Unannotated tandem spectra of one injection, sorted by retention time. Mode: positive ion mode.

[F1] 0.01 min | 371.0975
  111.0439 3
  149.0444 3
  266.9977 14
  268.9763 4
  281.0497 5
  285.0084 100
  299.0596 5
  339.0357 3
  355.0684 53

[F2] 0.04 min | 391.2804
  71.0716 8
  113.0212 29
  148.9321 96
  166.9099 24
  260.9781 24
  279.0661 100

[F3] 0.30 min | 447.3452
  84.9537 7
  98.9890 5
  141.1181 27
  289.0480 53
  307.1781 15
  335.3248 3
  401.4473 4
  402.2042 4
  429.2122 9
  430.0804 7
  431.0561 100

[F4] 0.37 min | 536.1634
  147.0653 5
  149.0444 69
  167.0549 12
  221.0838 13
  223.0627 11
  225.0426 5
  239.0939 4
  281.0502 85
  299.0607 100
  326.9648 7
  341.0179 10
  344.9755 25
  359.0273 16
  415.0349 43

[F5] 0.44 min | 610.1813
  149.0444 17
  221.0833 33
  239.0934 11
  266.9985 3
  281.0499 15
  285.0085 34
  299.0610 19
  344.9731 5
  355.0685 100
  400.9839 11
  415.0364 10
  418.9933 5

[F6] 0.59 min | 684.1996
  140.8728 4
  149.0442 34
  167.0556 6
  172.8884 5
  187.1476 5
  221.0837 31
  225.0417 26
  239.0934 22
  281.0505 16
  285.0079 25
  299.0607 16
  341.0163 56
  355.0682 61
  359.0269 100
  400.9845 9
  429.0874 34
  463.5535 5
  501.3349 5
  519.8536 6
  632.5959 6
  645.3890 5

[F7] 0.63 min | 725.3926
  249.1803 9
  333.3375 35
  340.0403 10
  351.3450 100
  351.9919 9
  362.1650 13
  473.0768 11
  526.2683 10
  540.4840 14
  541.9456 9
  595.1073 11
  603.5022 10
  604.7484 16
  606.4760 16
  627.6409 19
  639.3722 41
  640.1892 12
  640.8054 25
  648.8564 11
  659.7061 9
  661.5804 15
  662.6465 22
  679.7816 25
  680.9246 13
  706.8003 40
  707.6445 46
  708.2876 72
  716.3629 16

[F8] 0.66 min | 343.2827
  100.9888 6
  118.9766 25
  202.8436 8
  226.9944 3
  231.1042 100
  240.2816 20
  243.0600 71
  259.0178 8
  273.1715 4
  276.9536 4
  280.1710 58
  282.8711 6
  284.8993 5
  285.9123 3
  287.0389 8
  297.2085 6
  298.0315 13
  299.0758 10
  300.0794 4
  300.9253 4
  302.0974 7
  307.1710 7
  309.2611 4
  311.3634 4
  317.0681 4
  324.8770 57
  325.9578 6

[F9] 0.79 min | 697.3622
  280.2342 10
  305.2517 52
  323.3714 81
  340.0491 23
  353.2161 15
  396.0689 10
  397.7404 8
  437.3940 9
  539.0352 9
  556.9174 9
  565.3319 8
  577.6609 9
  594.4957 9
  599.5182 26
  610.2164 15
  611.5669 20
  612.7401 36
  621.1362 8
  633.9712 22
  634.8731 23
  636.0006 12
  638.8267 16
  639.7504 9
  652.6912 46
  655.6836 12
  679.0535 25
  679.8124 40
  680.4355 100

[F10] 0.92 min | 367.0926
  159.1146 3
  175.1215 8
  184.9427 3
  233.1830 3
  291.0851 6
  306.9518 5
  308.9615 100
  321.8976 7
  323.9454 5
  326.1115 7
  340.0822 28
  349.0515 20

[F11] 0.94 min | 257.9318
  81.0997 5
  103.0689 5
  117.1535 6
  123.0923 6
  126.0851 5
  150.1797 5
  152.9573 4
  167.9951 3
  173.1233 8
  184.0778 7
  186.1221 6
  188.2219 6
  201.1306 9
  213.2503 25
  216.1477 12
  216.8456 7
  222.0271 17
  230.1941 8
  239.1234 6
  240.1288 60
  241.2145 100

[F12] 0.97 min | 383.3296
  125.0442 5
  135.0198 9
  163.1825 9
  175.1427 13
  191.0923 13
  204.1721 8
  207.0249 6
  209.1711 11
  211.0549 7
  240.9886 6
  253.1534 15
  271.1897 14
  281.7382 11
  284.9720 9
  298.7605 13
  309.2002 6
  311.2758 8
  317.9021 6
  325.2339 13
  338.2039 7
  338.8559 45
  340.3212 9
  341.9090 31
  342.8194 9
  346.8560 30
  348.0566 9
  365.0039 100
  366.1397 27

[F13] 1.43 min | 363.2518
  99.0793 29
  148.9709 14
  247.0562 100
  265.0990 23
  344.8772 20

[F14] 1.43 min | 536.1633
  147.0647 4
  149.0444 75
  167.0547 14
  221.0833 14
  223.0625 10
  225.0414 7
  239.0933 4
  281.0502 81
  299.0607 100
  326.9658 7
  341.0158 9
  344.9747 32
  359.0269 13
  415.0350 20

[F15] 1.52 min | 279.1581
  148.9260 14
  167.1148 7
  204.9875 100
  237.9468 4
  261.0223 10
  262.1409 7

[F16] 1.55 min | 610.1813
  149.0444 24
  167.0544 5
  221.0835 32
  239.0938 13
  266.9968 7
  281.0500 20
  285.0087 39
  299.0605 21
  344.9745 5
  355.0685 100
  400.9833 13
  415.0352 9
  418.9980 6

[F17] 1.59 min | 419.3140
  71.0590 7
  85.1147 11
  127.0712 38
  148.9756 14
  275.0546 100
  293.0639 37
  356.3336 3
  358.8710 6
  374.1121 3
  374.9313 4
  401.0688 6
  402.2023 9

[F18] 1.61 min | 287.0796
  176.9554 100
  185.0197 4
  225.0800 3
  241.7882 11
  242.7914 7
  269.1302 13
  287.0782 3

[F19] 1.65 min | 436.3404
  98.9840 100
  128.9532 14
  128.9944 4
  137.9905 4
  152.0937 4
  210.9488 24
  211.9547 5
  212.9467 21
  250.2142 5
  278.0021 5
  285.8997 5
  377.9514 5

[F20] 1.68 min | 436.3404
  322.8359 11
  324.0096 5
  324.8852 14
  325.8783 5
  373.1411 4
  391.2323 100
  418.0097 3
  419.0205 4

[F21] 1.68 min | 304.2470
  107.1131 5
  128.9529 20
  164.9201 100
  218.8636 29
  243.1023 5
  278.8249 19
  304.2445 12

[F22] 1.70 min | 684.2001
  149.0446 31
  167.0543 8
  221.0838 37
  225.0422 33
  239.0941 13
  281.0484 13
  285.0080 21
  295.0975 5
  299.0625 14
  310.1469 6
  312.3635 6
  336.4167 5
  341.0166 68
  355.0689 64
  359.0274 100
  394.8632 6
  400.9809 14
  429.0879 33
  475.0015 6
  645.2213 6
  659.6883 6

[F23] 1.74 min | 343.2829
  101.0291 17
  118.0253 4
  119.0129 58
  179.1607 5
  187.0089 6
  203.1251 3
  215.1644 4
  227.0916 12
  231.1679 100
  240.2929 18
  241.0503 4
  243.1284 71
  266.7493 3
  269.8870 4
  273.1441 12
  280.3497 34
  283.1251 6
  284.9814 4
  298.1240 13
  298.8775 15
  300.0472 9
  302.0769 3
  302.8535 7
  315.1974 3
  324.9293 59
  326.0291 24
  327.0405 3

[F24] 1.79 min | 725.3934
  333.3625 14
  339.9674 20
  351.3994 90
  371.6824 6
  385.4194 5
  540.4304 19
  566.1157 7
  586.7230 12
  608.6544 6
  626.5061 9
  627.6043 21
  636.4628 5
  638.3699 5
  639.4309 16
  644.0521 5
  661.6572 5
  662.5548 17
  665.1897 9
  666.8307 5
  668.0215 20
  670.9364 5
  679.7391 15
  680.7672 19
  689.6649 5
  698.9213 11
  703.7417 7
  706.8030 26
  708.1327 100

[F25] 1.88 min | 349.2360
  85.0906 15
  113.0324 5
  128.8797 3
  141.1028 5
  148.9270 37
  165.0226 4
  181.1015 4
  191.0857 5
  205.0063 6
  231.1298 4
  233.0166 98
  244.0594 5
  247.1309 100
  249.0237 4
  251.0761 16
  265.1427 30
  272.2314 5
  285.1067 4
  286.1208 6
  286.8683 11
  287.6825 5
  289.3244 6
  303.9321 7
  304.9723 4
  307.1258 9
  331.1457 28
  332.1095 9
  340.2589 7

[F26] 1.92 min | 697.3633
  305.3436 11
  323.3253 100
  340.1492 56
  385.2386 7
  386.2664 9
  512.3355 6
  524.1368 11
  548.6111 16
  556.8455 11
  599.5530 31
  608.7151 6
  611.1694 8
  612.4087 29
  620.6804 8
  625.2043 10
  633.7112 11
  634.8425 19
  638.4865 9
  653.0045 9
  653.7662 15
  654.8057 21
  659.2690 8
  661.3684 9
  664.5355 7
  665.8781 24
  671.0327 11
  679.1042 58
  680.3233 73

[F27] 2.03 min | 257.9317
  126.1219 5
  148.9928 4
  155.1515 5
  171.0903 5
  173.0692 14
  174.9382 5
  177.1859 9
  179.1993 9
  189.0734 5
  199.0198 7
  215.1736 6
  217.1056 8
  222.0319 4
  223.1927 20
  237.0085 9
  239.2173 14
  240.1951 50
  241.1311 100
  242.1441 5

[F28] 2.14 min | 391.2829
  71.0571 7
  113.0671 30
  148.9432 89
  166.9793 18
  260.9877 25
  279.0961 100

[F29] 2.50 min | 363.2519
  99.0254 25
  148.9720 14
  247.0008 100
  265.0903 15
  318.9300 7
  344.9358 17

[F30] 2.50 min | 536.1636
  149.0445 59
  167.0550 11
  221.0837 15
  223.0629 10
  225.0408 3
  239.0937 5
  281.0503 80
  299.0608 100
  326.9632 6
  341.0165 9
  344.9757 23
  359.0274 17
  415.0352 45

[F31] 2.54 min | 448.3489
  142.1337 14
  149.0312 5
  289.1152 14
  290.2028 26
  304.8398 6
  307.1038 20
  308.0519 11
  343.0043 3
  344.1441 7
  348.9311 4
  367.2949 11
  385.2651 9
  403.0458 17
  413.2993 6
  430.0517 19
  431.0567 23
  432.0585 100
  436.4377 9

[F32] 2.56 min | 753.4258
  179.1739 9
  331.6784 11
  340.0119 26
  361.3817 55
  379.4505 100
  380.0947 17
  392.4518 13
  393.3305 20
  460.2798 9
  513.2206 9
  534.4498 11
  591.4758 10
  610.1100 15
  655.4863 20
  670.7045 14
  672.7590 34
  690.3175 31
  693.4362 24
  695.0887 12
  704.6334 37
  707.2822 9
  708.2526 53
  708.8816 9
  718.4585 10
  735.0262 53
  736.3992 66
  738.2933 56
  744.0626 15

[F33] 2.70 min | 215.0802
  95.0837 6
  107.8663 7
  118.8871 6
  121.0287 6
  132.9851 7
  138.9789 16
  142.0031 12
  159.0288 9
  159.1167 7
  169.9723 13
  187.1098 9
  215.0841 100

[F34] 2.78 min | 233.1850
  117.0543 45
  121.1002 20
  123.1147 16
  135.1160 19
  145.1012 21
  170.1170 35
  173.1313 20
  177.0763 14
  187.1452 18
  191.1761 15
  215.1427 39
  231.2834 18
  233.1879 100

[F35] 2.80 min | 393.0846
  141.0694 4
  151.0149 6
  163.0150 10
  175.0149 6
  227.0458 3
  239.0460 7
  337.0226 100
  393.0849 43

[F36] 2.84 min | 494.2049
  195.0023 4
  196.0431 7
  209.1083 5
  284.2658 5
  307.2233 20
  310.8922 4
  337.3255 5
  346.3392 5
  350.0376 4
  363.0929 10
  364.3036 5
  375.0883 4
  377.2580 5
  383.1813 5
  394.2401 5
  395.1389 4
  399.3294 5
  413.2320 9
  414.2978 13
  430.2568 5
  431.2757 52
  434.2153 5
  437.2401 5
  449.1888 100
  458.3025 12
  476.2880 68
  477.2224 22
  485.3912 10

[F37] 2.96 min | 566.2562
  268.0782 37
  401.1440 4
  425.3456 8
  448.4471 4
  467.3290 5
  468.3872 6
  475.1075 4
  485.3239 21
  486.3873 21
  503.3075 17
  513.4058 3
  520.2967 6
  521.2167 33
  522.3341 8
  531.1916 11
  534.1754 4
  548.2194 100
  549.3036 84
  557.2263 8
  558.0938 5
  560.8282 4

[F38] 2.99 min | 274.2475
  139.0572 64
  142.0694 100
  144.8868 6
  152.9370 5
  184.1327 7
  196.1109 16
  211.1344 5
  220.9718 5
  229.1112 7

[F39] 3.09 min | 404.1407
  136.9289 9
  170.1733 8
  174.0047 8
  212.9953 10
  217.0839 9
  223.0496 17
  254.1851 13
  263.0813 10
  269.0448 11
  285.2117 24
  289.9454 8
  294.1326 9
  297.1139 12
  305.1878 15
  321.2744 9
  340.1862 17
  341.1574 36
  343.0207 13
  351.3918 10
  358.2175 9
  360.1483 31
  367.1830 8
  368.2160 14
  370.2727 9
  385.4763 57
  386.3093 100
  387.1268 81
  395.8162 20

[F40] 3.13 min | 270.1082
  136.0614 100
  137.0647 31
  138.0677 13
  270.1084 47

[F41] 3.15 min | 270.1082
  136.0015 100
  136.9832 58
  137.9658 23

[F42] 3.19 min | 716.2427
  235.1123 9
  268.0609 57
  323.1247 19
  324.2892 6
  325.8628 7
  368.3560 8
  443.2435 6
  444.2477 8
  456.8237 7
  465.2972 7
  517.2853 13
  526.3730 6
  533.1196 6
  560.1506 6
  575.3656 12
  578.8054 10
  618.3021 6
  641.1462 8
  653.5660 13
  659.3115 7
  671.3905 16
  679.6636 7
  684.7242 9
  693.5636 22
  697.5654 18
  698.3473 46
  699.5139 100
  707.4427 28

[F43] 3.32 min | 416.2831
  253.0255 11
  268.9662 100
  334.0504 13
  335.1869 5

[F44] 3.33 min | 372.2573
  133.1061 4
  178.1181 4
  178.7904 3
  210.1697 6
  218.9485 8
  260.2260 5
  263.3080 4
  266.2865 4
  273.8627 10
  290.1325 20
  291.0004 11
  296.3111 8
  327.2237 100
  354.2556 16
  356.1927 16

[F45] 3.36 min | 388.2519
  159.0454 4
  194.1330 4
  221.1086 26
  224.9973 5
  233.9135 5
  268.9586 100
  285.0473 5
  289.9278 7
  305.9021 10
  306.9855 22
  307.8394 3
  322.3719 7
  324.7382 5
  345.4122 9
  371.3545 13

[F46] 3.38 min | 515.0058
  104.9921 36
  186.9948 100
  202.9684 4
  268.9977 48

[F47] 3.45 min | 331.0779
  98.9766 5
  144.9792 14
  173.0993 9
  174.9571 5
  176.9774 12
  187.0553 3
  190.0886 6
  190.9728 24
  193.0863 7
  202.9609 6
  209.0411 5
  211.2166 10
  217.0737 5
  239.2140 18
  242.1199 8
  242.9782 6
  248.9970 5
  250.8832 7
  252.9531 100
  254.2615 4
  255.0011 71
  257.0648 19
  264.1163 13
  271.1537 7
  285.0271 17
  294.1116 5
  298.9739 15
  313.2204 61

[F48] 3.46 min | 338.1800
  81.1068 3
  162.8371 4
  196.9402 3
  206.1020 4
  226.0007 4
  233.0363 14
  234.2800 4
  275.0443 100
  276.0351 3
  293.1239 93
  294.1228 6
  303.3601 30
  306.1025 5
  319.9540 16
  320.6831 10
  321.3123 51

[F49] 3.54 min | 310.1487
  116.1380 7
  135.1045 4
  135.9051 7
  152.0578 4
  170.1646 5
  176.1366 8
  177.1160 3
  184.0986 3
  194.1802 4
  195.0813 5
  206.9387 4
  213.0362 18
  226.1831 5
  240.2333 3
  245.9113 8
  265.2922 21
  268.3239 4
  268.9973 6
  275.2145 42
  278.3017 3
  282.1940 3
  291.1968 4
  292.1573 50
  293.1935 100

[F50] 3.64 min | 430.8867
  208.9178 10
  210.8135 5
  318.8598 50
  320.8773 100
  343.0337 5

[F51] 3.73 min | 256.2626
  112.0844 4
  150.8630 3
  158.2034 6
  173.0899 4
  178.0312 5
  182.1598 5
  186.2026 12
  187.1730 6
  193.0633 11
  200.2094 4
  207.2569 3
  209.9922 5
  210.9159 5
  213.1184 5
  221.0690 14
  224.1889 15
  225.2072 16
  238.1670 100
  239.1133 79

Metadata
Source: Mus musculus
Acquired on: LTQ Orbitrap Velos
This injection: material: brain cortex; extract: MPLEx chloroform/methanol, lipid phase; time: 2 days; treatment: mock (PBS); strain: C57BL/6J; method: LC-MS/MS lipidomics, positive mode, C18 150 mm
Study: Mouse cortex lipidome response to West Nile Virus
